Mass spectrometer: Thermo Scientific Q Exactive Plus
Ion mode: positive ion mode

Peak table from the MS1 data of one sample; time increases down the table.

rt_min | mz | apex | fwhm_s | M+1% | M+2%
11.59 | 596.1996 | 5.6e5 | 4 | - | -
11.59 | 603.5375 | 5.1e5 | 3 | - | -
11.60 | 526.3040 | 2.1e6 | 3 | 47 | -
11.60 | 610.8755 | 5.7e5 | 4 | 48 | -
11.60 | 618.2130 | 5.5e5 | 4 | - | -
11.62 | 303.1707 | 7.1e5 | 5 | - | -
11.63 | 596.2341 | 2.8e6 | 3 | 30 | -
11.63 | 548.3166 | 1.7e6 | 3 | 61 | -
11.63 | 601.1887 | 9.5e5 | 3 | - | -
11.63 | 640.3944 | 6.9e5 | 3 | - | -
11.63 | 288.1598 | 6.4e5 | 3 | - | -
11.63 | 618.3808 | 6.1e5 | 6 | - | -
11.63 | 662.4077 | 5.7e5 | 4 | - | -
11.63 | 662.2387 | 5.4e5 | 5 | - | -
11.63 | 632.8893 | 5.4e5 | 3 | 68 | -
11.63 | 616.3633 | 5.2e5 | 6 | - | -
11.64 | 570.3303 | 2.0e6 | 3 | 56 | -
11.64 | 839.5642 | 1.9e6 | 2 | 46 | -
11.64 | 260.2587 | 1.5e6 | 2 | - | -
11.64 | 635.3856 | 1.2e6 | 3 | - | -
11.64 | 637.3926 | 7.6e5 | 2 | - | -
11.64 | 598.3612 | 7.0e5 | 3 | - | -
11.64 | 620.3765 | 6.5e5 | 4 | - | -
11.64 | 613.3735 | 6.4e5 | 4 | - | -
11.64 | 608.0905 | 6.3e5 | 4 | - | -
11.64 | 657.3993 | 6.0e5 | 3 | - | -
11.64 | 608.2338 | 5.9e5 | 4 | - | -
11.64 | 572.3373 | 5.7e5 | 6 | - | -
11.64 | 601.9458 | 5.7e5 | 3 | - | -
11.64 | 608.3727 | 5.4e5 | 4 | - | -
11.64 | 658.5488 | 5.3e5 | 2 | - | -
11.67 | 640.2604 | 1.5e6 | 3 | 41 | -
11.67 | 309.1336 | 9.0e5 | 3 | - | -
11.67 | 614.3566 | 7.6e5 | 2 | 60 | -
11.69 | 636.3696 | 6.5e5 | 3 | 60 | -
11.70 | 684.2860 | 3.0e6 | 4 | 36 | -
11.70 | 680.3955 | 1.0e6 | 3 | 63 | -
11.70 | 658.3822 | 9.2e5 | 3 | 50 | -
11.72 | 702.4086 | 1.1e6 | 3 | 56 | -
11.73 | 728.3120 | 3.6e6 | 3 | 35 | -
11.73 | 503.6346 | 1.2e6 | 2 | 80 | -
11.73 | 724.4216 | 9.2e5 | 3 | 68 | -
11.73 | 488.9594 | 6.1e5 | 3 | - | -
11.74 | 518.3101 | 1.3e6 | 3 | 79 | -
11.74 | 532.9856 | 1.3e6 | 4 | 65 | -
11.74 | 274.2742 | 6.2e5 | 4 | - | -
11.76 | 772.3381 | 2.5e6 | 4 | 36 | -
11.76 | 547.6608 | 1.1e6 | 3 | 75 | -
11.77 | 816.3639 | 2.6e6 | 3 | 44 | -
11.77 | 577.0115 | 1.4e6 | 3 | 102 | -
11.77 | 562.3363 | 1.1e6 | 3 | - | -
11.77 | 591.6868 | 1.1e6 | 2 | 97 | -
11.77 | 586.0112 | 5.7e5 | 2 | - | -
11.78 | 335.2368 | 2.8e6 | 3 | - | -
11.78 | 860.3902 | 2.1e6 | 3 | 47 | -
11.78 | 466.3159 | 1.6e6 | 3 | - | -
11.78 | 606.3619 | 1.1e6 | 5 | 84 | -
11.78 | 621.0374 | 1.1e6 | 2 | 90 | -
11.78 | 635.7122 | 7.5e5 | 2 | 104 | -
11.78 | 650.3886 | 7.4e5 | 4 | 92 | -
11.78 | 815.5570 | 6.5e5 | 2 | - | -
11.78 | 601.3541 | 4.9e5 | 6 | - | -
11.80 | 904.4162 | 1.5e6 | 3 | - | -
11.80 | 679.7381 | 7.3e5 | 3 | 81 | -
11.81 | 429.2610 | 1.1e6 | 5 | 28 | -
11.81 | 948.4424 | 1.1e6 | 3 | 49 | -
11.81 | 558.3407 | 7.2e5 | 2 | - | -
11.81 | 709.0890 | 5.9e5 | 3 | - | -
11.81 | 149.0234 | 5.9e5 | 641 | - | -
11.81 | 569.3445 | 5.9e5 | 3 | 77 | -
11.81 | 558.5902 | 5.3e5 | 2 | - | -
11.81 | 694.4144 | 5.3e5 | 3 | - | -
11.81 | 596.3455 | 5.2e5 | 2 | - | -
11.81 | 602.3650 | 5.1e5 | 4 | - | -
11.81 | 580.6024 | 4.9e5 | 2 | - | -
11.82 | 439.2123 | 8.2e5 | 3 | - | -
11.82 | 992.4689 | 7.9e5 | 3 | - | -
11.82 | 635.3869 | 5.9e5 | 7 | - | -
11.82 | 1036.4957 | 5.8e5 | 3 | - | -
11.82 | 679.4137 | 5.5e5 | 4 | - | -
11.82 | 624.3794 | 5.0e5 | 6 | - | -
11.84 | 549.2779 | 2.7e6 | 5 | 51 | -
11.84 | 461.2255 | 1.0e6 | 3 | - | -
11.84 | 532.2513 | 8.8e5 | 4 | 56 | -
11.84 | 540.7646 | 8.5e5 | 5 | 58 | -
11.84 | 207.0652 | 7.6e5 | 5 | - | -
11.84 | 510.2381 | 5.5e5 | 5 | 58 | -
11.85 | 571.2911 | 3.0e6 | 4 | 65 | -
11.85 | 562.7779 | 9.7e5 | 4 | 55 | -
11.85 | 576.2778 | 7.8e5 | 4 | 51 | -
11.85 | 554.2646 | 7.7e5 | 4 | - | -
11.86 | 593.3044 | 2.6e6 | 4 | 65 | -
11.86 | 615.3172 | 2.5e6 | 4 | 64 | -
11.86 | 637.3304 | 2.3e6 | 4 | 68 | -
11.86 | 527.2647 | 1.6e6 | 4 | 52 | -
11.86 | 505.2517 | 1.2e6 | 5 | - | -
11.86 | 584.7910 | 9.6e5 | 5 | 47 | -
11.86 | 412.2904 | 9.0e5 | 7 | - | -
11.86 | 606.8038 | 7.9e5 | 4 | 79 | -
11.86 | 628.8172 | 7.2e5 | 3 | 65 | -
11.86 | 518.7515 | 6.2e5 | 5 | 56 | -
11.86 | 620.3038 | 5.8e5 | 3 | 51 | -
11.86 | 598.2910 | 4.9e5 | 4 | 62 | -
11.88 | 659.3433 | 1.8e6 | 3 | 79 | -
11.88 | 681.3566 | 1.8e6 | 3 | 68 | -
11.88 | 703.3692 | 1.6e6 | 4 | 64 | -
11.88 | 725.3820 | 1.3e6 | 4 | 84 | -
11.88 | 747.3950 | 1.2e6 | 3 | 68 | -
11.88 | 650.8310 | 5.0e5 | 4 | 78 | -
11.89 | 318.3003 | 3.4e6 | 2 | - | -
11.89 | 769.4076 | 9.1e5 | 3 | 80 | -
11.89 | 420.2281 | 7.7e5 | 4 | - | -
11.89 | 791.4210 | 7.4e5 | 3 | 67 | -
11.89 | 813.4331 | 6.9e5 | 3 | 79 | -
11.89 | 835.4473 | 5.4e5 | 4 | 88 | -
11.90 | 500.3790 | 3.4e6 | 9 | 24 | 6
11.90 | 362.3264 | 2.3e6 | 2 | - | -
11.90 | 607.0028 | 7.0e5 | 5 | 128 | -
11.90 | 665.7038 | 6.3e5 | 9 | 119 | -
11.90 | 651.0287 | 5.9e5 | 4 | - | -
11.90 | 724.4073 | 5.7e5 | 4 | 70 | -
11.92 | 483.3526 | 1.2e6 | 9 | 27 | -
11.92 | 592.3256 | 8.1e5 | 5 | 77 | -
11.92 | 621.6783 | 7.1e5 | 6 | 106 | -
11.92 | 636.6879 | 7.1e5 | 6 | 76 | -
11.92 | 250.1779 | 6.8e5 | 6 | - | -
11.92 | 680.3779 | 6.6e5 | 9 | 82 | -
11.92 | 518.9504 | 6.3e5 | 3 | - | -
11.92 | 695.0540 | 5.9e5 | 6 | 106 | -
11.92 | 533.9600 | 5.0e5 | 3 | - | -
11.93 | 577.6523 | 7.0e5 | 5 | 95 | -
11.93 | 548.3000 | 7.0e5 | 5 | 80 | -
11.93 | 563.3106 | 5.9e5 | 4 | - | -
11.93 | 601.3310 | 5.8e5 | 4 | - | -
11.93 | 603.3481 | 5.5e5 | 6 | - | -
11.93 | 614.3528 | 5.2e5 | 5 | - | -
11.94 | 490.2831 | 1.3e6 | 4 | - | -
11.96 | 514.3584 | 5.0e5 | 7 | - | -
11.97 | 962.5306 | 1.8e6 | 4 | - | -
11.97 | 392.3156 | 1.6e6 | 4 | - | -
11.97 | 626.3373 | 9.4e5 | 4 | - | -
11.97 | 661.6241 | 9.1e5 | 4 | - | -
11.97 | 375.2890 | 7.9e5 | 3 | - | -
11.98 | 296.2564 | 2.7e6 | 2 | - | -
11.98 | 643.3684 | 1.6e6 | 4 | - | -
11.98 | 562.9766 | 8.8e5 | 9 | - | -
11.98 | 648.3699 | 7.4e5 | 5 | - | -
11.98 | 88.0757 | 6.5e5 | 5 | - | -
12.00 | 409.2945 | 3.2e6 | 2 | - | -
12.00 | 391.2840 | 3.1e6 | 5 | 20 | -
12.00 | 207.0652 | 5.8e5 | 5 | - | -
12.00 | 695.7239 | 5.0e5 | 7 | - | -
12.01 | 355.2627 | 1.3e6 | 5 | - | -
12.01 | 700.4092 | 5.8e5 | 8 | - | -
12.02 | 675.3978 | 5.5e5 | 5 | - | -
12.03 | 340.2819 | 3.3e6 | 2 | - | -
12.03 | 110.0199 | 3.1e6 | 16 | - | -
12.03 | 389.2681 | 6.5e5 | 3 | - | -
12.03 | 713.4151 | 5.4e5 | 4 | - | -
12.05 | 334.2949 | 3.6e6 | 3 | - | -
12.05 | 302.2687 | 1.1e6 | 2 | - | -
12.05 | 338.2167 | 7.2e5 | 4 | - | -
12.06 | 426.3056 | 2.3e6 | 5 | 21 | -
12.06 | 409.2791 | 8.1e5 | 5 | - | -
12.06 | 457.3235 | 5.2e5 | 3 | 44 | -
12.06 | 435.3109 | 4.9e5 | 5 | - | -
12.07 | 479.3371 | 5.8e5 | 7 | - | -
12.07 | 107.0854 | 4.9e5 | 5 | - | -
12.09 | 456.3679 | 4.3e6 | 2 | 28 | -
12.09 | 403.3203 | 3.8e6 | 3 | 25 | -
12.09 | 385.3098 | 2.4e6 | 3 | 28 | -
12.09 | 135.0803 | 1.8e6 | 6 | 7 | -
12.09 | 421.3308 | 8.5e5 | 2 | - | -
12.10 | 498.3630 | 9.9e5 | 7 | 23 | -
12.10 | 225.1961 | 5.1e5 | 3 | - | -
12.11 | 316.2844 | 6.0e5 | 5 | - | -
12.13 | 450.3784 | 1.3e6 | 3 | - | -
12.13 | 494.4045 | 7.6e5 | 3 | - | -
12.15 | 225.1486 | 8.1e5 | 3 | - | -
12.16 | 534.3455 | 5.3e5 | 3 | - | -
12.16 | 300.2897 | 5.2e5 | 3 | - | -
12.18 | 401.3390 | 6.7e5 | 3 | - | -
12.19 | 375.2894 | 3.4e6 | 2 | - | -
12.19 | 332.3159 | 3.1e6 | 3 | - | -
12.20 | 237.0755 | 9.0e5 | 2 | - | -
12.20 | 207.0649 | 8.3e5 | 2 | - | -
12.22 | 424.3051 | 2.7e6 | 4 | 32 | -
12.22 | 90.9509 | 2.7e6 | 3 | - | -
12.22 | 97.4247 | 2.5e6 | 2 | - | -
12.22 | 680.5452 | 2.2e6 | 2 | - | -
12.22 | 254.2476 | 1.9e6 | 4 | - | -
12.22 | 861.6440 | 1.5e6 | 2 | - | -
12.22 | 319.1901 | 1.5e6 | 3 | - | -
12.22 | 453.3568 | 8.4e5 | 5 | - | -
12.22 | 700.3940 | 6.1e5 | 6 | - | -
12.22 | 683.3891 | 6.0e5 | 6 | - | -
12.23 | 92.7312 | 3.1e6 | 3 | - | -
12.23 | 815.5657 | 3.1e6 | 3 | - | -
12.23 | 871.4996 | 1.9e6 | 3 | 60 | -
12.23 | 105.0697 | 1.8e6 | 3 | - | -
